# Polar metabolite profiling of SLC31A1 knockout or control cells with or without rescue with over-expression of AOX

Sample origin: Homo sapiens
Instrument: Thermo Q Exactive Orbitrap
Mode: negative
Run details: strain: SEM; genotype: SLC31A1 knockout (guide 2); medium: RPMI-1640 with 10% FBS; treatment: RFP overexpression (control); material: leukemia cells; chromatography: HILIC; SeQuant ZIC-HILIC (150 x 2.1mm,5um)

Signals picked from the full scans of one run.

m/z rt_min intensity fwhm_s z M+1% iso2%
94.981 0.74 2.8e6 7 - - -
94.981 1.06 2.9e6 22 - - -
94.981 1.35 3.0e6 16 - - -
885.557 1.50 3.9e6 8 1 53 24
788.552 1.50 1.8e6 7 1 52 13
283.265 1.53 3.8e6 10 - - -
255.233 1.57 5.4e6 10 1 17 2
422.997 1.57 1.1e8 9 1 19 8
379.007 1.57 1.1e8 9 1 17 8
226.018 1.57 3.9e7 8 1 9 4
153.997 1.57 3.0e7 12 1 6 5
333.014 1.57 1.3e7 9 1 18 15
306.986 1.57 1.0e7 9 1 12 8
350.976 1.57 6.4e6 9 1 13 8
242.013 1.57 6.3e6 9 1 10 4
847.008 1.57 4.2e6 7 1 38 27
152.989 1.57 2.5e6 10 - - -
332.006 1.57 2.3e6 9 - - -
349.009 1.57 1.8e6 9 1 19 -
374.246 1.62 2.3e6 9 1 23 3
293.176 1.62 1.8e6 10 1 19 -
820.576 1.67 1.7e6 43 - - -
547.963 1.84 2.2e6 11 1 24 37
94.981 2.07 3.3e6 72 - - -
646.989 2.21 3.3e6 17 1 30 17
155.986 2.24 5.4e6 10 1 7 31
161.036 2.24 1.7e6 10 1 9 -
136.060 2.29 5.2e6 9 1 3 -
165.067 2.29 3.2e6 33 - - -
237.052 2.29 2.8e6 6 - - -
135.057 2.32 6.2e7 9 - - -
121.041 2.32 1.8e6 35 1 9 -
138.020 2.34 1.8e6 9 - - -
170.002 2.52 4.4e6 14 - - -
122.007 2.54 3.0e6 32 - - -
138.020 2.57 2.1e6 9 - - -
149.998 2.59 4.0e6 81 - - -
147.020 2.62 3.2e6 73 - - -
180.988 2.62 2.8e6 73 - - -
150.990 2.62 2.6e6 75 - - -
178.992 2.64 6.4e7 76 1 8 -
148.994 2.64 5.5e7 78 - - -
120.999 2.64 1.5e7 67 - - -
150.002 2.64 5.2e6 78 - - -
94.981 2.64 3.5e6 12 - - -
138.020 2.64 2.4e6 5 - - -
161.990 2.64 2.0e6 73 - - -
222.982 2.67 1.4e7 60 1 9 -
446.972 2.67 1.3e7 54 1 17 -
138.020 2.74 2.1e6 15 - - -
94.981 2.82 3.4e6 5 - - -
410.961 2.89 6.4e6 17 1 14 -
381.970 2.89 2.6e6 27 - - -
319.970 2.89 1.7e6 19 - - -
126.968 2.94 3.2e6 6 - - -
170.010 2.97 2.5e6 24 - - -
458.910 3.02 1.5e7 29 1 16 -
365.976 3.02 6.8e6 28 1 14 -
124.994 3.04 3.0e6 9 - - -
460.905 3.04 2.6e6 31 - - -
274.984 3.04 1.8e6 28 - - -
126.968 3.07 9.2e6 9 - - -
94.981 3.07 3.5e6 36 - - -
122.991 3.09 9.2e6 10 - - -
110.991 3.12 3.8e6 12 - - -
193.008 3.14 1.6e7 184 - - -
164.989 3.14 3.8e6 135 - - -
429.936 3.14 3.5e6 27 - - -
854.889 3.17 1.8e6 12 - - -
426.938 3.19 1.5e8 31 1 17 13
338.958 3.19 7.8e6 29 - - -
292.965 3.22 1.0e7 50 1 14 -
129.019 3.22 4.9e6 6 - - -
184.961 3.24 6.4e7 56 1 7 -
126.968 3.24 1.2e7 44 - - -
382.948 3.28 2.8e6 52 - - -
154.963 3.29 2.8e7 63 - - -
129.019 3.29 1.6e7 6 - - -
124.994 3.29 6.1e6 12 - - -
186.957 3.29 6.0e6 58 - - -
153.993 3.29 5.0e6 16 - - -
122.991 3.31 2.2e7 12 - - -
111.009 3.31 2.7e6 13 - - -
101.024 3.31 2.0e6 13 - - -
291.957 3.31 1.7e6 46 - - -
228.951 3.34 8.2e6 49 - - -
129.019 3.36 1.5e7 7 - - -
289.954 3.36 2.6e6 47 - - -
99.009 3.36 2.1e6 16 - - -
142.963 3.36 2.0e6 50 - - -
156.959 3.39 2.7e6 50 - - -
106.996 3.39 1.8e6 6 - - -
153.993 3.41 6.5e6 7 - - -
138.020 3.44 9.6e6 15 - - -
398.958 3.49 2.7e6 12 - - -
106.996 3.51 2.8e6 7 - - -
153.993 3.54 7.1e6 7 - - -
232.986 3.54 2.6e6 13 - - -
395.174 3.56 2.3e6 9 - - -
197.481 3.56 2.0e6 12 - - -
122.991 3.58 4.3e7 6 - - -
140.982 3.58 9.9e6 16 - - -
257.970 3.58 8.6e6 7 - - -
153.067 3.58 1.7e6 31 - - -
394.987 3.61 4.3e6 10 - - -
261.974 3.61 2.6e6 7 - - -
138.968 3.61 2.2e6 43 - - -
153.993 3.63 8.5e6 6 - - -
153.991 3.66 5.8e6 6 - - -
822.915 3.66 4.5e6 49 - - -
106.996 3.66 3.6e6 6 - - -
155.967 3.66 2.0e6 65 - - -
257.865 3.68 1.8e6 9 - - -
140.982 3.68 1.3e7 6 - - -
123.999 3.68 5.8e6 22 - - -
823.917 3.68 2.0e6 12 - - -
87.996 3.68 1.7e6 7 - - -
306.949 3.70 1.9e6 16 - - -
122.991 3.71 4.6e7 7 - - -
394.987 3.73 5.2e6 7 - - -
395.177 3.73 2.8e6 6 - - -
307.004 3.73 2.4e6 12 - - -
202.987 3.73 1.8e6 18 - - -
277.991 3.75 2.5e6 17 - - -
234.970 3.76 1.7e6 15 - - -
257.937 3.78 1.8e6 8 - - -
151.981 3.78 5.7e6 31 - - -
123.056 3.78 2.0e6 32 - - -
87.996 3.78 1.7e6 10 - - -
106.996 3.81 4.2e6 6 - - -
164.018 3.81 3.5e6 95 - - -
306.967 3.81 3.4e6 12 - - -
215.988 3.81 2.3e6 22 - - -
154.995 3.81 2.1e6 43 - - -
394.897 3.83 2.7e6 27 - - -
122.991 3.83 5.1e7 7 - - -
140.982 3.83 1.4e7 18 - - -
257.963 3.83 6.2e6 13 - - -
123.999 3.83 6.0e6 6 - - -
394.931 3.83 4.3e6 15 - - -
189.979 3.83 2.1e6 15 - - -
394.759 3.85 2.9e6 6 - - -
258.027 3.85 1.8e6 6 - - -
257.874 3.86 5.9e6 16 - - -
87.997 3.88 2.8e6 6 - - -
153.988 3.88 2.0e6 18 - - -
153.993 3.90 9.5e6 4 - - -
106.996 3.90 4.5e6 6 - - -
124.987 3.90 3.7e6 99 - - -
394.881 3.92 1.7e6 5 - - -
197.481 3.93 2.1e6 10 - - -
198.015 3.93 1.9e6 7 - - -
257.954 3.95 9.0e6 34 - - -
257.993 3.95 1.3e7 31 - - -
258.977 3.95 7.4e6 12 - - -
94.996 3.95 3.8e6 31 - - -
222.982 3.95 2.1e6 7 - - -
94.981 3.95 1.8e6 6 - - -
122.991 3.98 5.9e7 10 - - -
153.993 3.98 9.0e6 6 - - -
394.993 3.98 8.7e6 21 - - -
126.968 3.98 7.8e6 18 - - -
140.990 3.98 1.7e6 12 - - -
258.010 4.00 9.1e6 30 - - -
261.974 4.00 2.9e6 7 - - -
201.002 4.00 2.0e6 32 - - -
107.991 4.03 8.4e6 103 - - -
178.988 4.03 2.0e6 12 - - -
259.970 4.05 2.9e6 35 - - -
188.984 4.05 2.7e6 22 - - -
353.975 4.05 2.1e6 7 - - -
258.026 4.07 2.5e6 8 - - -
153.993 4.08 1.1e7 7 - - -
108.004 4.08 1.8e6 9 - - -
168.046 4.08 1.7e6 6 - - -
94.996 4.10 5.3e6 13 - - -
258.096 4.10 4.3e6 5 - - -
394.759 4.10 3.4e6 12 - - -
395.182 4.10 2.4e6 5 - - -
175.025 4.10 1.8e6 22 - - -
395.036 4.12 3.1e6 16 - - -
198.014 4.13 1.7e6 12 - - -
153.993 4.15 1.2e7 4 - - -
200.984 4.15 1.7e6 10 - - -
87.997 4.18 3.3e6 15 - - -
175.486 4.18 3.0e6 7 - - -
257.937 4.19 1.8e6 5 - - -
122.991 4.22 5.6e7 7 - - -
257.993 4.22 1.5e7 7 - - -
258.000 4.22 8.5e6 13 - - -
199.983 4.22 6.5e6 96 - - -
258.092 4.22 6.3e6 9 - - -
306.967 4.22 3.8e6 15 - - -
129.019 4.22 2.1e6 13 - - -
141.985 4.22 1.9e6 6 - - -
257.967 4.25 1.9e7 13 - - -
174.984 4.25 1.8e7 78 - - -
395.174 4.25 3.2e6 9 - - -
205.974 4.25 2.6e6 90 - - -
229.987 4.27 3.0e8 105 - - -
200.018 4.27 2.5e7 105 - - -
257.970 4.27 1.3e7 7 - - -
153.993 4.27 1.0e7 9 - - -
258.977 4.27 8.3e6 15 - - -
259.970 4.27 3.1e6 16 - - -
232.994 4.27 3.1e6 18 - - -
229.016 4.27 2.4e6 6 - - -
200.984 4.27 2.0e6 6 - - -
228.008 4.27 1.7e6 7 - - -
124.994 4.30 1.1e7 115 - - -
216.979 4.30 6.7e6 105 - - -
174.002 4.30 3.8e6 16 - - -
154.996 4.30 3.5e6 15 - - -
258.018 4.30 3.1e6 4 - - -
153.988 4.30 2.4e6 15 - - -
123.999 4.32 8.2e6 43 - - -
304.978 4.32 8.0e6 92 - - -
106.996 4.32 5.1e6 6 - - -
94.996 4.32 4.8e6 21 - - -
139.023 4.32 2.2e6 41 - - -
379.008 4.32 2.1e6 9 - - -
234.970 4.32 1.9e6 9 - - -
231.990 4.35 2.4e7 105 - - -
123.986 4.35 3.5e6 22 - - -
140.990 4.35 2.1e6 34 - - -
275.980 4.37 5.4e7 103 - - -
199.010 4.37 1.9e7 99 - - -
230.982 4.37 9.1e6 47 - - -
151.981 4.37 7.8e6 58 - - -
175.010 4.37 5.9e6 81 - - -
277.990 4.39 3.1e6 9 - - -
258.101 4.39 2.2e6 8 - - -
203.995 4.40 7.8e6 108 - - -
87.997 4.40 3.4e6 13 - - -
212.018 4.40 3.0e6 27 - - -
112.987 4.40 2.7e6 37 - - -
215.988 4.40 2.3e6 52 - - -
176.984 4.40 1.9e6 13 - - -
245.982 4.42 8.1e6 102 - - -
135.986 4.42 7.2e6 109 - - -
212.984 4.42 6.6e6 89 - - -
177.979 4.42 3.5e6 98 - - -
274.980 4.45 8.5e6 100 - - -
217.987 4.45 6.9e6 95 - - -
171.015 4.45 6.5e6 90 - - -
106.996 4.45 5.0e6 7 - - -
394.751 4.47 3.0e6 3 - - -
122.991 4.47 5.8e7 10 - - -
230.990 4.47 3.7e7 102 - - -
225.997 4.47 3.3e6 8 - - -
795.942 4.47 2.3e6 27 - - -
257.996 4.50 1.8e7 102 - - -
140.982 4.50 1.7e7 31 - - -
153.993 4.50 9.8e6 7 - - -
185.969 4.50 6.0e6 102 - - -
173.007 4.50 1.7e6 12 - - -
350.976 4.52 1.3e8 106 - - -
213.992 4.52 2.5e7 105 - - -
196.979 4.52 2.1e7 106 - - -
257.963 4.52 8.8e6 6 - - -
394.931 4.52 6.3e6 6 - - -
201.002 4.52 3.0e6 12 - - -
257.967 4.54 1.7e7 18 - - -
138.988 4.54 5.5e6 19 - - -
178.987 4.54 2.0e6 18 - - -
154.994 4.54 1.8e6 7 - - -
233.982 4.57 1.5e7 99 - - -
234.970 4.57 2.6e6 9 - - -
156.001 4.57 2.0e6 15 - - -
169.992 4.59 1.1e8 109 - - -
122.991 4.59 5.9e7 25 - - -
303.975 4.59 4.6e7 105 - - -
232.974 4.59 1.7e7 103 - - -
153.992 4.59 9.8e6 15 - - -
244.974 4.59 9.8e6 77 - - -
139.985 4.59 3.3e6 102 - - -
154.996 4.59 3.2e6 22 - - -
394.924 4.61 1.0e7 69 - - -
394.760 4.61 2.5e6 6 - - -
395.186 4.61 1.7e6 6 - - -
398.967 4.62 4.6e6 47 - - -
258.098 4.62 2.9e6 6 - - -
257.937 4.64 2.2e6 6 - - -
172.023 4.64 8.8e6 95 - - -
175.486 4.64 2.5e6 10 - - -
258.019 4.66 3.2e6 17 - - -
351.979 4.67 2.0e7 105 - - -
306.967 4.67 4.7e6 22 - - -
87.997 4.67 3.9e6 10 - - -
198.002 4.67 3.1e6 22 - - -
395.171 4.67 3.0e6 6 - - -
188.984 4.67 2.5e6 9 - - -
88.106 4.67 2.0e6 10 - - -
201.002 4.67 2.0e6 7 - - -
139.989 4.69 2.5e7 105 - - -
242.982 4.69 1.7e7 99 - - -
168.984 4.69 6.0e6 103 - - -
278.984 4.69 4.0e6 6 - - -
241.974 4.69 2.5e6 11 - - -
259.985 4.71 2.9e8 105 1 8 8
231.983 4.71 2.7e7 99 - - -
138.986 4.72 3.7e8 106 - - -
122.991 4.72 5.5e7 6 - - -
352.971 4.72 1.2e7 105 - - -
201.992 4.72 7.8e6 99 - - -
162.002 4.72 5.8e6 93 - - -
394.931 4.72 5.6e6 10 - - -
277.975 4.72 5.4e6 88 - - -
257.875 4.72 4.8e6 9 - - -
134.007 4.72 4.5e6 52 - - -
214.995 4.72 3.7e6 93 - - -
178.987 4.72 2.3e6 10 - - -
173.007 4.72 2.1e6 9 - - -
257.959 4.74 9.4e6 92 - - -
258.010 4.74 9.4e6 37 - - -
394.744 4.74 2.5e6 10 - - -
306.957 4.74 2.3e6 43 - - -
394.945 4.74 1.7e7 81 - - -
227.005 4.74 1.7e7 104 - - -
123.999 4.74 9.0e6 13 - - -
204.979 4.74 6.4e6 77 - - -
226.009 4.74 5.2e6 83 - - -
189.992 4.74 3.7e6 47 - - -
138.020 4.77 3.1e7 115 - - -
155.993 4.77 2.0e7 98 - - -
106.996 4.77 6.6e6 15 - - -
171.988 4.77 6.1e6 102 - - -
256.974 4.77 5.5e6 41 - - -
395.173 4.77 4.3e6 4 - - -
214.987 4.77 3.8e6 83 - - -
352.981 4.77 3.4e6 49 - - -
168.046 4.77 2.1e6 38 - - -
228.008 4.77 1.7e6 16 - - -
275.973 4.79 5.7e6 81 - - -
139.023 4.79 2.5e6 18 - - -
257.864 4.81 1.9e6 6 - - -
301.012 4.82 7.1e6 90 - - -
277.995 4.82 5.1e6 51 - - -
395.179 4.82 4.0e6 7 - - -
154.003 4.82 2.4e6 10 - - -
110.991 4.84 3.5e7 87 - - -
260.981 4.84 3.1e7 103 - - -
205.987 4.84 1.4e7 100 - - -
198.990 4.84 1.1e7 102 - - -
228.979 4.84 7.3e6 95 - - -
257.872 4.84 6.0e6 13 - - -
258.094 4.84 5.7e6 7 - - -
305.970 4.84 4.6e6 83 - - -
262.988 4.84 3.5e6 37 - - -
394.897 4.86 4.3e6 15 - - -
395.051 4.86 2.8e6 20 - - -
258.026 4.86 2.2e6 17 - - -
140.982 4.87 1.7e7 33 - - -
138.988 4.87 5.1e6 16 - - -
201.021 4.87 3.7e6 65 - - -
215.988 4.87 3.5e6 15 - - -
395.020 4.88 1.2e7 52 - - -
257.945 4.88 3.4e6 92 - - -
790.943 4.89 3.3e8 67 - - -
792.941 4.89 7.3e7 65 1 33 -
155.000 4.89 2.7e7 108 - - -
87.885 4.89 1.6e7 64 - - -
398.959 4.89 5.3e6 74 - - -
87.884 4.89 4.5e6 67 - - -
154.996 4.89 3.6e6 10 - - -
321.985 4.89 3.1e6 25 - - -
88.107 4.89 2.1e6 27 - - -
197.992 4.89 1.9e6 6 - - -
243.989 4.89 1.7e6 25 - - -
307.023 4.91 2.8e6 101 - - -
791.946 4.91 1.2e8 65 - - -
307.989 4.91 7.0e7 102 - - -
260.993 4.91 3.5e7 96 - - -
397.964 4.91 3.1e7 93 - - -
276.988 4.91 3.0e7 98 - - -
309.985 4.91 7.3e6 78 - - -
87.997 4.91 5.3e6 9 - - -
200.013 4.91 2.3e6 16 - - -
394.939 4.94 1.5e7 105 - - -
394.987 4.94 8.5e6 12 - - -
151.981 4.94 8.1e6 30 - - -
170.995 4.94 8.1e6 108 - - -
794.940 4.94 7.8e6 65 - - -
111.994 4.94 2.9e6 16 - - -
175.486 4.94 2.8e6 6 - - -
229.016 4.94 2.2e6 22 - - -
257.982 4.96 2.7e9 105 1 14 9
153.997 4.96 3.8e8 109 - - -
152.989 4.96 2.1e8 114 1 5 5
197.987 4.96 1.3e8 109 - - -
273.977 4.96 5.4e7 105 - - -
110.991 4.96 3.5e7 19 - - -
308.991 4.96 8.6e6 100 - - -
98.743 4.96 4.7e6 108 - - -
123.994 4.96 4.6e6 100 - - -
94.996 4.96 4.2e6 38 - - -
394.759 4.96 4.2e6 17 1 24 -
232.986 4.96 3.6e6 12 - - -
108.003 4.96 1.7e6 24 - - -
394.966 4.98 2.2e9 102 1 17 8
